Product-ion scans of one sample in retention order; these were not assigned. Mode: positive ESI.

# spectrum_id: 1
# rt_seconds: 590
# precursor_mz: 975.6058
Ion m/z	intensity
236.175	597
353.270	1000
405.135	694
622.020	731
681.364	634
968.113	590

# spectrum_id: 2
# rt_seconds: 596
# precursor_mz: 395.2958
Ion m/z	intensity
116.978	231
130.999	103
139.999	113
142.998	108
145.014	171
147.013	134
148.964	196
150.957	118
158.997	223
161.011	123
167.036	124
170.995	225
173.010	263
174.991	1000
175.996	145
176.988	336
177.004	327
181.051	130
185.011	180
187.029	112
189.006	610
191.001	361
195.068	133
199.026	184
203.022	209
213.044	104
217.037	115
331.184	102

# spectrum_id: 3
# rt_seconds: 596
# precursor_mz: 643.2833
Ion m/z	intensity
223.171	719
333.205	352
348.203	264
363.174	485
449.209	325
530.355	275
537.224	817
538.223	315
571.227	329
613.230	464
640.409	315
641.399	1000

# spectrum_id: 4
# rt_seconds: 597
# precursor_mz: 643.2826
Ion m/z	intensity
640.427	1000
641.316	464
641.400	763

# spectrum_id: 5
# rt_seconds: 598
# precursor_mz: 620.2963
Ion m/z	intensity
269.939	37
287.947	37
289.944	59
290.927	40
291.940	37
331.954	108
351.959	84
353.957	59
393.971	214
413.977	126
415.974	120
455.988	156
457.978	54
474.207	38
475.213	38
475.995	213
477.989	314
478.985	36
533.255	158
534.256	57
540.006	1000
541.010	83
558.018	335
561.249	558
562.252	210
589.244	41
593.276	224
594.280	78

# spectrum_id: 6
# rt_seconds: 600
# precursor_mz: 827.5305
Ion m/z	intensity
85.031	34
91.041	46
119.087	42
135.114	36
159.118	55
184.073	62
185.043	63
331.185	174
335.261	99
336.265	39
337.275	41
497.312	36
519.203	52
519.294	1000
520.302	327
521.288	51
549.271	174
550.270	105
566.549	83
567.550	40
665.427	40
825.486	33

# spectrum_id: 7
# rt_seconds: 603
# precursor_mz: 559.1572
Ion m/z	intensity
223.067	657
224.061	262
225.037	662
225.064	457
226.058	550
227.040	530
228.046	231
268.003	142
269.992	183
285.008	187
286.009	231
287.005	789
287.989	155
299.063	504
300.060	333
301.059	1000
302.073	146
305.022	244
355.071	368
356.072	164
357.068	427
358.065	308
359.055	139
413.979	141

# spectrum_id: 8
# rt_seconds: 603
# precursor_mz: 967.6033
Ion m/z	intensity
168.108	196
216.195	198
313.265	222
315.151	213
365.230	230
367.234	193
549.282	249
659.362	459
675.440	196
711.315	836
712.025	215
712.322	329
827.495	1000
828.464	309
828.513	237

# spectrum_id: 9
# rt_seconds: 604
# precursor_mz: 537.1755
Ion m/z	intensity
149.047	59
167.055	98
207.033	75
223.063	639
224.063	157
225.044	803
226.044	144
227.036	92
267.000	163
268.982	46
274.276	31
281.052	124
283.032	64
285.009	912
286.011	249
287.007	119
298.089	35
299.062	797
300.064	216
301.061	130
303.022	252
304.019	35
355.071	1000
356.073	318
357.067	192
359.029	61
371.096	81
373.081	62

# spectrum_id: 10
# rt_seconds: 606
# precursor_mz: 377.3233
Ion m/z	intensity
105.069	83
109.064	110
123.080	166
133.102	57
149.099	49
179.143	1000
180.146	104
181.165	45
189.008	44
193.152	41
207.174	49

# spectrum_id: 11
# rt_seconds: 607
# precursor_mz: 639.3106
Ion m/z	intensity
161.135	16
465.234	175
466.233	54
479.245	28
480.256	125
481.254	74
492.210	20
503.242	51
504.245	39
521.252	47
522.258	42
537.238	20
548.231	19
550.262	17
563.227	30
565.244	1000
566.250	306
567.254	69
568.254	18
575.214	15
577.241	25
579.262	29
580.271	154
581.266	50
582.274	24
607.256	100
608.268	39
609.288	20

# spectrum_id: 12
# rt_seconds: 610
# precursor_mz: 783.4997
Ion m/z	intensity
184.074	1000
267.144	112
275.188	116
287.164	120
303.074	127
481.195	119
489.126	108
491.268	144
505.241	421
506.250	239
507.240	131
519.291	666
520.287	174

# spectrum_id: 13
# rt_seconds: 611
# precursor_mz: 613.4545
Ion m/z	intensity
97.090	292
113.091	332
121.098	625
125.061	310
131.088	679
133.100	419
135.084	321
135.120	700
147.085	379
159.117	372
161.096	368
165.089	585
166.175	365
173.099	336
183.060	314
185.138	459
199.150	343
217.154	325
221.153	762
254.168	394
277.179	469
307.235	285
538.245	343
579.260	365
611.283	1000

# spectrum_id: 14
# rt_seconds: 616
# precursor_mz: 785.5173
Ion m/z	intensity
103.076	144
184.074	1000
185.134	211
243.089	254
291.192	317
313.274	269
314.279	278
491.210	157
491.263	834
492.271	211
493.270	168
505.228	157
519.301	242
535.293	446
545.419	179
657.466	145
783.449	735

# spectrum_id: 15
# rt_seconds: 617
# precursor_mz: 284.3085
Ion m/z	intensity
81.064	244
102.089	845
111.118	302
116.970	244
117.111	254
121.097	482
135.119	298
144.133	314
145.145	283
212.882	248
214.219	438
225.896	292
226.897	273
228.898	1000
233.900	622
235.894	362
246.905	372
247.908	305
248.931	263

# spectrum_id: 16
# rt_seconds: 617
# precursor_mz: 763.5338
Ion m/z	intensity
93.069	46
95.085	124
119.085	48
121.103	63
145.101	107
147.115	99
149.096	56
159.120	53
173.133	61
175.149	44
179.141	59
184.077	65
187.151	48
189.128	54
207.173	53
215.177	55
259.208	137
275.201	45
277.213	108
307.229	1000
308.234	143
333.242	49
335.262	88
351.219	49
351.254	130
377.237	44
583.435	116
584.442	74

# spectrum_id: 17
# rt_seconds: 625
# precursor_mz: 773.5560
Ion m/z	intensity
109.102	79
121.100	169
131.082	96
133.101	99
135.116	104
147.117	202
149.133	107
159.115	126
161.130	162
163.147	82
173.133	119
175.148	134
185.130	85
187.149	91
231.210	97
241.197	201
259.207	652
260.210	138
301.214	98
333.241	480
334.244	95
335.258	908
336.261	139
337.270	97
593.459	102
611.469	1000
612.470	358
613.474	179

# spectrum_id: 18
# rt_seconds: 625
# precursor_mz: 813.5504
Ion m/z	intensity
95.078	40
121.099	33
135.119	51
147.107	31
171.118	47
184.074	286
185.078	36
243.086	31
259.216	33
261.222	40
317.208	50
335.256	93
497.310	72
519.291	1000
520.247	32
520.294	285
521.313	39
535.287	437
536.288	114
537.288	36
591.320	32
703.437	34

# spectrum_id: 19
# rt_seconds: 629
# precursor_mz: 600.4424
Ion m/z	intensity
119.085	95
123.081	93
133.100	138
145.100	188
147.080	125
157.101	142
159.118	149
163.112	118
165.092	470
173.132	112
181.120	315
183.121	135
197.134	161
203.144	350
207.139	159
221.152	1000
222.160	143
247.172	203
287.199	180
299.200	162
313.217	122
325.218	118
340.242	391
352.239	137
427.284	94
440.292	223
441.300	110
520.353	93

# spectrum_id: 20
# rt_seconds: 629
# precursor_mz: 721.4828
Ion m/z	intensity
184.074	246
247.127	152
255.012	148
299.251	172
313.273	280
314.281	248
361.150	194
465.202	1000
466.208	485
497.309	770
498.309	198
559.397	189

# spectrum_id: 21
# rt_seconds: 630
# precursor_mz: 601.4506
Ion m/z	intensity
119.085	90
145.101	117
147.080	103
151.076	100
157.100	105
159.116	96
163.112	148
165.091	597
171.117	76
181.122	151
183.117	92
185.132	84
203.143	258
207.140	83
211.148	74
221.154	1000
222.156	173
234.161	84
247.169	118
274.192	74
287.199	132
299.202	131
313.214	76
325.216	91
340.239	240
352.241	104
365.248	76
440.292	154

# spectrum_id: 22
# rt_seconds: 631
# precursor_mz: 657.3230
Ion m/z	intensity
493.265	137
494.265	273
495.243	161
496.244	161
508.249	128
509.249	205
510.262	340
511.268	445
512.281	121
521.252	230
522.260	213
525.284	122
537.250	858
538.254	600
539.265	166
553.278	371
554.279	153
555.259	147
570.282	153
581.277	548
582.277	230
597.273	786
598.272	399
599.278	186
613.304	1000
614.302	366
625.265	632
626.270	195

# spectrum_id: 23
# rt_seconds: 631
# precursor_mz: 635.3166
Ion m/z	intensity
447.217	51
459.215	30
473.200	52
474.199	57
475.212	74
476.214	36
487.206	40
488.215	31
501.226	53
502.226	29
519.221	27
519.258	30
529.225	39
547.269	190
548.273	90
549.273	45
575.200	38
575.264	1000
576.269	545
577.269	96
579.257	33
589.247	50
603.259	42
604.270	33
607.287	252
608.296	82
609.297	29
622.010	31

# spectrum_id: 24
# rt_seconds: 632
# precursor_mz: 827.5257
Ion m/z	intensity
85.032	108
109.030	99
167.071	84
305.978	92
331.184	253
519.244	121
519.291	1000
520.286	103
550.281	105
703.403	184
729.414	231
731.429	85
809.489	433
810.470	304
811.500	86
825.468	83

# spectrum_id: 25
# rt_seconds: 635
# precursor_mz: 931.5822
Ion m/z	intensity
227.122	85
275.199	231
313.274	170
347.093	89
405.138	104
491.267	139
519.302	127
587.475	149
597.395	148
653.315	1000
654.314	296
655.320	95
681.343	769
682.353	172
769.490	206

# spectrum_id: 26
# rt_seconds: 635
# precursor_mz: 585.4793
Ion m/z	intensity
95.086	391
107.083	399
109.098	476
119.083	632
121.099	431
123.117	343
133.101	812
135.116	644
145.102	835
147.116	697
149.132	582
157.103	450
159.116	843
161.133	463
171.116	493
173.133	805
185.133	397
187.148	497
191.179	432
203.142	394
211.150	340
215.181	755
259.208	471
261.224	646
307.228	726
335.259	1000
493.400	477
567.441	561

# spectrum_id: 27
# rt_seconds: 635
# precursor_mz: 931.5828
Ion m/z	intensity
307.234	58
335.256	65
347.101	68
405.126	59
653.314	1000
654.318	385
681.341	477
682.353	205
769.486	122
770.484	127

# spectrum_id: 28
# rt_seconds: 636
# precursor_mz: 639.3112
Ion m/z	intensity
421.239	283
422.242	208
451.211	107
465.229	282
466.233	249
492.216	215
503.246	405
504.253	142
507.279	250
508.287	323
509.284	238
523.234	108
535.269	600
536.278	195
537.252	154
551.275	182
552.274	1000
553.273	394
561.248	246
563.263	123
579.259	699
580.269	451
595.284	204
597.414	146
621.265	477
622.273	181
637.298	101
637.423	283

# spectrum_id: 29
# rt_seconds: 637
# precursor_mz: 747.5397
Ion m/z	intensity
93.071	89
95.084	85
107.083	133
109.101	199
119.085	183
121.102	187
123.115	116
133.101	137
135.117	243
147.117	264
159.116	162
161.132	155
163.112	87
171.116	97
173.133	167
185.134	81
187.150	91
199.146	90
215.178	271
233.190	155
259.204	261
261.221	265
307.227	1000
308.228	156
313.271	212
335.257	705
336.266	164
585.446	144

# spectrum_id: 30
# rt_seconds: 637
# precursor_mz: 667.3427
Ion m/z	intensity
249.141	36
285.007	35
299.060	45
355.070	40
472.176	32
487.211	80
489.224	51
502.193	40
529.225	73
547.230	54
561.233	32
573.250	41
574.259	41
575.267	1000
576.274	453
577.266	44
589.230	34
603.191	34
603.256	120
604.266	56
605.242	61
622.041	234
635.189	37
635.289	388
636.297	176
637.293	52
637.417	32
639.433	84

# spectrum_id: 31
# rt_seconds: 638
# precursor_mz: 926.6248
Ion m/z	intensity
109.101	84
119.083	91
121.100	72
133.098	100
135.117	87
145.043	72
149.132	244
173.052	85
173.130	108
206.049	71
215.175	202
231.179	94
233.189	204
243.211	91
251.196	91
261.225	139
263.240	100
307.227	1000
308.235	211
333.251	160
335.260	667
336.263	223
337.281	77
567.445	128
585.450	345
653.297	205
681.344	97
715.325	77

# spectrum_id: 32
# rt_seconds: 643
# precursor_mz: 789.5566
Ion m/z	intensity
109.099	62
133.100	88
145.099	61
147.119	75
148.121	69
149.129	83
151.078	70
161.129	53
163.145	58
173.120	57
184.075	393
185.077	55
187.111	53
219.174	770
220.180	203
221.182	62
247.206	101
257.201	64
275.200	579
276.199	124
335.257	1000
336.263	408
337.277	103
349.238	190
350.243	63
609.453	315
610.456	208
787.146	129

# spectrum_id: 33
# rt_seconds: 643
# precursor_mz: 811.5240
Ion m/z	intensity
159.120	117
184.072	1000
293.205	110
315.197	248
337.275	99
519.243	103
519.297	817
520.298	166
521.299	125
533.272	720
534.286	137
535.277	109
685.498	183
807.531	114
808.521	244
809.516	210

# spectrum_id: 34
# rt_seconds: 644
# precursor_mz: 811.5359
Ion m/z	intensity
107.086	34
109.027	37
135.072	41
147.115	45
165.126	37
173.134	32
184.072	375
219.175	38
315.196	405
316.198	46
335.259	58
337.268	49
349.239	36
497.306	47
519.214	51
519.291	1000
520.291	196
521.298	61
533.270	477
534.273	190
535.284	69
631.432	41
649.450	48
650.439	63
741.477	32
807.528	36
808.529	208
809.519	85

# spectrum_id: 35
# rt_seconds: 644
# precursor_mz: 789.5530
Ion m/z	intensity
95.084	22
105.070	22
109.100	34
119.083	39
121.098	27
131.082	47
133.101	74
135.116	43
145.101	44
147.116	51
161.135	21
179.143	28
184.071	54
203.145	35
219.174	1000
220.179	167
247.208	27
257.188	55
261.224	24
275.201	438
276.206	79
335.258	985
336.262	208
349.235	193
350.238	51
609.450	326
610.453	169
611.460	36

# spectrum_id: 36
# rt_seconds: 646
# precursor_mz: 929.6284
Ion m/z	intensity
105.060	68
149.129	66
159.113	72
179.144	53
201.164	111
219.175	1000
220.176	210
221.183	53
275.200	652
276.199	46
293.206	73
313.273	902
314.275	178
349.237	554
350.237	55
587.413	92
587.462	821
588.467	455
589.451	67
589.487	118
653.322	54

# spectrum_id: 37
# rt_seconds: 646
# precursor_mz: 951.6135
Ion m/z	intensity
203.176	200
313.166	170
481.001	178
659.383	183
695.325	280
811.494	1000
812.493	550

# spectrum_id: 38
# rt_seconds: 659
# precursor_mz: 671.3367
Ion m/z	intensity
482.263	130
508.284	202
509.249	127
510.253	168
522.262	208
523.269	128
524.276	515
525.285	485
526.295	179
535.265	186
536.280	139
537.281	185
540.312	172
551.264	864
552.274	643
553.273	198
567.299	335
568.299	132
595.290	540
596.294	227
597.276	123
611.286	757
612.289	477
613.295	217
627.316	1000
628.325	441
639.280	724
640.283	224

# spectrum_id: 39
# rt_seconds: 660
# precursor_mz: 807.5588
Ion m/z	intensity
91.041	276
302.094	267
304.256	321
333.209	788
335.266	365
497.303	841
498.316	362
551.249	470
551.287	1000
709.433	248

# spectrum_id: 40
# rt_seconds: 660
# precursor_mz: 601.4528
Ion m/z	intensity
105.069	77
121.101	148
135.082	89
145.101	155
147.081	127
151.075	104
157.104	143
159.115	105
163.111	90
165.091	622
173.134	98
181.120	113
183.121	81
187.149	127
189.124	73
195.135	78
198.135	89
203.145	322
207.140	98
221.154	1000
222.159	122
247.163	73
249.164	89
286.193	106
313.212	96
327.230	98
340.243	188
440.300	90

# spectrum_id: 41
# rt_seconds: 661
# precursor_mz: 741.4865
Ion m/z	intensity
85.028	51
93.066	42
95.083	39
135.113	70
137.062	44
138.065	39
167.104	63
184.073	38
185.038	87
243.089	61
277.180	71
277.214	41
306.279	53
307.225	140
317.164	42
335.180	38
469.279	41
491.262	1000
492.258	232
494.268	47
579.384	43
579.413	44
613.419	43
613.463	86
628.461	43
629.441	252
630.451	115
631.465	41

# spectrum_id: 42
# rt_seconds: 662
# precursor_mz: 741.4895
Ion m/z	intensity
93.070	23
95.083	29
115.039	22
121.099	30
127.039	17
137.058	33
149.132	16
173.133	21
185.045	18
203.049	17
215.181	22
221.156	21
231.173	16
233.193	27
243.086	35
277.176	31
307.228	79
308.239	33
469.281	28
491.262	1000
492.265	236
493.260	59
494.278	17
579.404	17
613.451	34
629.432	169
630.441	55
631.446	18

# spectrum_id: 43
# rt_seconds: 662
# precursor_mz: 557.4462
Ion m/z	intensity
93.070	478
95.085	498
119.084	532
121.101	551
123.117	559
131.086	636
135.117	618
145.099	480
147.118	463
149.132	666
159.116	981
161.136	533
169.098	542
171.114	509
173.133	553
175.151	455
187.149	465
189.164	582
203.177	440
213.166	713
215.179	725
231.173	707
233.190	425
307.228	1000
309.243	425
395.296	444
539.411	811
540.412	478

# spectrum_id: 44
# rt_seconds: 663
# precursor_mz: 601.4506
Ion m/z	intensity
105.069	95
133.101	165
137.095	89
145.102	203
147.079	144
151.078	88
157.099	137
159.115	160
163.113	111
165.091	701
171.116	170
181.123	162
183.118	105
185.131	153
197.132	83
203.142	286
204.148	92
207.138	109
211.148	97
219.137	96
221.154	1000
222.158	150
247.166	84
286.193	107
299.200	85
313.213	137
325.219	99
352.234	96

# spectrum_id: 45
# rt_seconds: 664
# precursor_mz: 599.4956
Ion m/z	intensity
107.084	143
119.084	135
121.099	209
131.083	160
133.101	188
135.117	160
145.100	277
147.079	170
149.135	137
151.076	188
157.101	166
160.089	168
161.092	149
165.091	670
181.122	184
183.116	178
185.129	228
187.147	151
197.131	167
203.144	275
209.134	158
211.150	188
221.153	1000
222.156	192
234.163	136
286.196	152
352.240	149
365.248	143

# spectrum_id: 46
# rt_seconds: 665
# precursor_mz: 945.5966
Ion m/z	intensity
321.241	225
335.260	264
347.100	297
405.146	220
585.406	236
667.292	212
667.334	618
668.328	599
681.347	1000
682.349	327
807.531	217

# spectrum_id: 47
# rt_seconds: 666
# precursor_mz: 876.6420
Ion m/z	intensity
233.230	113
245.228	59
250.253	45
262.255	1000
263.258	335
272.257	68
280.254	104
283.020	79
504.478	123
505.458	45
516.477	423
517.478	162
518.505	119
534.486	249
535.435	50
535.494	234
536.496	47
594.579	51
696.543	76
697.547	55
858.583	68

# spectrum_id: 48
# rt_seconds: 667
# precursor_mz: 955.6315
Ion m/z	intensity
699.369	1000
700.352	632
700.393	968

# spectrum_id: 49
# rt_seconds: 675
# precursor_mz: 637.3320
Ion m/z	intensity
422.243	41
459.223	69
473.246	36
485.233	32
499.214	42
503.240	59
504.249	78
513.223	39
517.230	44
518.232	36
549.289	65
550.287	46
559.187	64
559.270	1000
560.275	409
561.274	48
576.270	55
577.278	65
578.293	33
587.265	322
588.272	96
591.254	38
591.310	39
597.412	33
606.285	44
619.292	544
620.292	299
621.285	33

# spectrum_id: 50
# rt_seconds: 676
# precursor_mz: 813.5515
Ion m/z	intensity
129.056	93
161.134	103
184.072	1000
185.119	84
244.126	88
317.205	188
335.256	156
337.271	167
519.295	738
520.296	282
521.312	207
535.290	389
536.292	248
811.572	82

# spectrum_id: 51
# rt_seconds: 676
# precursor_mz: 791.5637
Ion m/z	intensity
81.066	47
107.085	136
109.101	59
121.101	117
129.051	42
133.102	44
135.117	62
147.112	64
149.130	51
161.134	57
173.135	59
179.146	125
184.073	113
185.077	45
185.128	43
241.193	89
259.208	105
261.227	72
277.214	226
278.220	50
335.258	1000
336.262	313
337.269	112
351.252	259
352.253	43
611.462	190
612.468	52
788.505	43

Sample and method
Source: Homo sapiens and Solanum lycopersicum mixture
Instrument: maXis
Study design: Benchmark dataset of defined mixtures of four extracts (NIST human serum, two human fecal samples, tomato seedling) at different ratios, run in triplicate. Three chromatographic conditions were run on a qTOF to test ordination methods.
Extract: 70/30 methanol/water, SPE Oasis HLB
Material: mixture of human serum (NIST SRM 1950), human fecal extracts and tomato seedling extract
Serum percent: 25
Study: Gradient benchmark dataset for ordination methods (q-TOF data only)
